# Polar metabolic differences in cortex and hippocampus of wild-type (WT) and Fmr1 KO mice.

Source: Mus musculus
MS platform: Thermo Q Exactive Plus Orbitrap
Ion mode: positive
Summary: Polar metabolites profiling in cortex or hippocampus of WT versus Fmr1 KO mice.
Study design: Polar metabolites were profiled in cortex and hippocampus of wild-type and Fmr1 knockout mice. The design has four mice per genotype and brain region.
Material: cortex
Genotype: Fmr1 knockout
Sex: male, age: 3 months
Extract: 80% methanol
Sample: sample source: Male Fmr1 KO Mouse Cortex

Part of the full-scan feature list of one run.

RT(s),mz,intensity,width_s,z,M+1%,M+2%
454,234.108,7.1e4,9,-,-,-
454,204.123,7.1e4,16,-,-,-
454,125.071,6.4e4,12,-,-,-
456,902.714,3.1e5,17,-,-,-
456,140.995,3.1e5,19,-,-,-
456,322.107,2.6e5,19,-,-,-
456,122.027,2.2e5,17,-,-,-
456,293.063,1.9e5,16,-,-,-
456,384.150,1.2e5,20,-,-,-
456,372.083,1.2e5,12,-,-,-
456,625.081,1.1e5,12,-,-,-
456,97.992,9.7e4,20,-,-,-
456,384.083,9.1e4,9,-,-,-
456,144.138,6.6e4,10,-,-,-
457,300.165,5.8e5,16,1,15,-
457,308.091,4.5e5,36,-,-,-
457,389.104,1.4e5,16,-,-,-
457,275.135,1.2e5,13,-,-,-
457,96.045,6.9e4,10,-,-,-
459,248.113,5.8e5,17,-,-,-
459,350.101,1.8e5,23,-,-,-
459,179.049,1.0e5,17,-,-,-
459,80.050,6.9e4,15,-,-,-
460,652.300,2.5e5,9,-,-,-
460,902.977,1.7e5,16,-,-,-
460,652.474,1.6e5,10,-,-,-
460,236.113,8.1e4,12,-,-,-
460,902.109,7.4e4,7,-,-,-
462,176.128,3.1e5,16,-,-,-
462,263.074,3.0e5,14,-,-,-
462,314.084,2.6e5,17,-,-,-
462,688.971,2.0e5,14,-,-,-
462,187.108,1.9e5,14,-,-,-
462,402.094,1.2e5,16,-,-,-
463,902.671,4.2e5,9,-,-,-
463,349.117,3.9e5,19,-,-,-
463,798.596,2.7e5,14,-,-,-
463,111.044,1.1e5,20,-,-,-
464,296.066,3.0e5,13,-,-,-
464,681.996,2.8e5,10,-,-,-
464,156.066,1.3e5,13,-,-,-
466,688.114,3.5e5,14,-,-,-
466,128.071,2.2e5,17,-,-,-
466,247.140,1.8e5,13,-,-,-
466,130.050,1.5e5,25,-,-,-
466,74.014,1.2e5,14,-,-,-
467,355.171,3.6e5,11,-,-,-
467,943.747,3.2e5,12,-,-,-
467,276.191,3.2e5,13,-,-,-
467,797.980,2.9e5,6,-,-,-
467,114.055,2.5e5,13,-,-,-
467,290.134,1.9e5,16,-,-,-
469,258.152,4.5e5,23,-,-,-
469,902.888,3.4e5,9,-,-,-
469,689.202,3.0e5,13,-,-,-
469,258.084,2.0e5,10,-,-,-
469,689.049,1.7e5,14,-,-,-
469,114.111,1.7e5,36,-,-,-
469,237.164,1.3e5,39,-,-,-
470,265.085,2.9e5,16,-,-,-
470,746.385,2.8e5,14,-,-,-
470,865.436,2.4e5,10,-,-,-
470,121.029,1.9e5,9,-,-,-
470,256.081,1.9e5,13,-,-,-
472,333.569,5.7e5,14,2,30,-
472,384.564,1.4e5,11,-,-,-
473,769.125,5.9e5,6,-,-,-
473,559.157,3.5e5,10,-,-,-
473,262.102,3.3e5,13,-,-,-
473,361.087,3.3e5,19,-,-,-
473,345.078,2.0e5,9,-,-,-
475,370.052,5.9e5,17,-,-,-
475,865.144,4.7e5,10,-,-,-
480,258.068,3.0e5,19,-,-,-
482,542.068,4.4e5,33,-,-,-
482,333.063,2.8e5,14,-,-,-
482,428.037,2.5e5,13,-,-,-
484,72.056,5.4e5,10,-,-,-
486,132.107,5.5e5,24,-,-,-
487,87.079,5.3e5,24,-,-,-
487,249.155,4.8e5,27,-,-,-
487,91.054,3.3e5,11,-,-,-
493,795.183,5.4e5,14,-,-,-
497,72.056,3.8e5,17,-,-,-
503,169.058,3.9e5,7,-,-,-
506,102.092,2.2e5,7,-,-,-
507,171.076,4.6e5,16,-,-,-
507,647.134,4.5e5,11,-,-,-
507,315.142,2.8e5,28,-,-,-
507,397.105,2.8e5,10,-,-,-
507,85.042,2.2e5,11,-,-,-
509,152.038,4.7e5,13,-,-,-
509,367.149,4.7e5,16,-,-,-
509,272.091,3.6e5,10,-,-,-
509,112.040,3.4e5,11,-,-,-
509,523.048,2.1e5,7,-,-,-
509,130.098,2.0e5,10,-,-,-
510,147.084,3.2e5,13,-,-,-
510,148.082,3.1e5,7,-,-,-
510,110.007,2.3e5,6,-,-,-
510,130.061,1.5e5,7,-,-,-
511,167.049,4.1e5,13,-,-,-
511,198.043,2.2e5,18,-,-,-
511,149.083,2.0e5,8,-,-,-
511,141.139,1.8e5,158,-,-,-
511,124.059,1.3e5,10,-,-,-
513,751.093,5.4e5,8,-,-,-
513,278.125,2.2e5,18,-,-,-
513,160.108,2.0e5,10,-,-,-
513,90.092,1.8e5,24,-,-,-
514,237.164,1.4e5,8,-,-,-
514,89.079,1.4e5,14,-,-,-
516,683.134,5.0e5,14,1,28,-
516,126.031,2.4e5,11,-,-,-
516,425.044,2.1e5,20,-,-,-
516,604.129,2.0e5,10,-,-,-
516,95.013,1.8e5,10,-,-,-
516,114.111,1.2e5,11,-,-,-
517,273.075,3.1e5,11,-,-,-
517,479.114,2.7e5,16,-,-,-
517,229.085,1.7e5,11,-,-,-
518,172.060,3.8e5,17,-,-,-
518,76.022,2.0e5,17,-,-,-
520,233.059,5.7e5,25,-,-,-
520,86.057,3.4e5,6,-,-,-
520,162.022,3.1e5,30,-,-,-
520,648.118,2.7e5,11,-,-,-
520,245.059,1.5e5,13,-,-,-
521,210.087,3.6e5,17,-,-,-
521,228.232,1.5e5,14,-,-,-
523,219.097,2.4e5,30,-,-,-
524,203.223,2.0e5,14,-,-,-
524,291.064,2.0e5,25,-,-,-
524,130.086,1.9e5,14,-,-,-
524,176.099,1.3e5,10,-,-,-
525,104.076,5.5e5,17,-,-,-
525,615.174,1.6e5,10,-,-,-
527,79.042,5.0e5,23,-,-,-
527,92.037,3.6e5,98,-,-,-
527,146.165,3.5e5,34,-,-,-
527,308.109,3.2e5,24,-,-,-
527,104.078,2.1e5,23,-,-,-
527,104.083,2.0e5,8,-,-,-
527,129.139,1.4e5,13,-,-,-
528,298.097,3.9e5,16,-,-,-
528,86.063,3.6e5,10,-,-,-
528,128.071,2.7e5,24,-,-,-
528,91.030,2.1e5,13,-,-,-
528,443.134,1.5e5,17,-,-,-
528,113.000,1.5e5,14,-,-,-
528,225.131,1.3e5,16,-,-,-
530,184.086,5.3e5,10,-,-,-
530,184.057,4.6e5,10,-,-,-
530,184.092,3.0e5,14,-,-,-
530,491.156,2.8e5,13,-,-,-
530,86.068,1.7e5,8,-,-,-
531,184.045,3.5e5,27,-,-,-
533,346.047,1.8e5,10,-,-,-
533,200.184,1.3e5,11,-,-,-
534,85.029,5.1e5,20,-,-,-
534,238.045,3.2e5,14,-,-,-
534,611.102,2.4e5,14,-,-,-
534,356.032,2.1e5,11,-,-,-
534,340.027,2.0e5,23,-,-,-
534,112.112,1.3e5,13,-,-,-
535,148.040,2.1e5,23,-,-,-
535,85.042,1.8e5,10,-,-,-
535,427.106,1.6e5,11,-,-,-
537,259.190,1.9e5,174,-,-,-
537,395.161,1.7e5,13,-,-,-
537,107.049,1.5e5,18,-,-,-
537,102.092,1.5e5,18,-,-,-
538,184.061,5.0e5,28,-,-,-
538,166.063,2.9e5,31,-,-,-
538,171.076,2.3e5,20,-,-,-
538,424.195,1.8e5,8,-,-,-
540,131.034,5.8e5,20,-,-,-
540,70.029,5.0e5,21,-,-,-
540,157.074,3.0e5,20,-,-,-
540,98.024,2.7e5,24,-,-,-
540,263.049,1.9e5,14,-,-,-
540,336.140,1.8e5,11,-,-,-
540,114.055,1.7e5,11,-,-,-
541,98.060,4.4e5,16,-,-,-
541,168.044,3.6e5,14,-,-,-
541,95.061,2.7e5,25,-,-,-
541,203.049,2.2e5,21,-,-,-
541,114.111,1.6e5,76,-,-,-
541,190.107,1.6e5,131,-,-,-
542,224.103,4.1e5,16,-,-,-
542,93.045,3.6e5,20,-,-,-
542,76.040,3.0e5,21,-,-,-
542,284.053,2.1e5,23,-,-,-
542,237.164,1.8e5,67,-,-,-
544,83.061,4.6e5,23,-,-,-
544,706.225,3.7e5,39,-,-,-
544,220.082,1.9e5,17,-,-,-
544,511.096,1.3e5,16,-,-,-
544,111.056,1.1e5,8,-,-,-
545,70.066,2.2e5,31,-,-,-
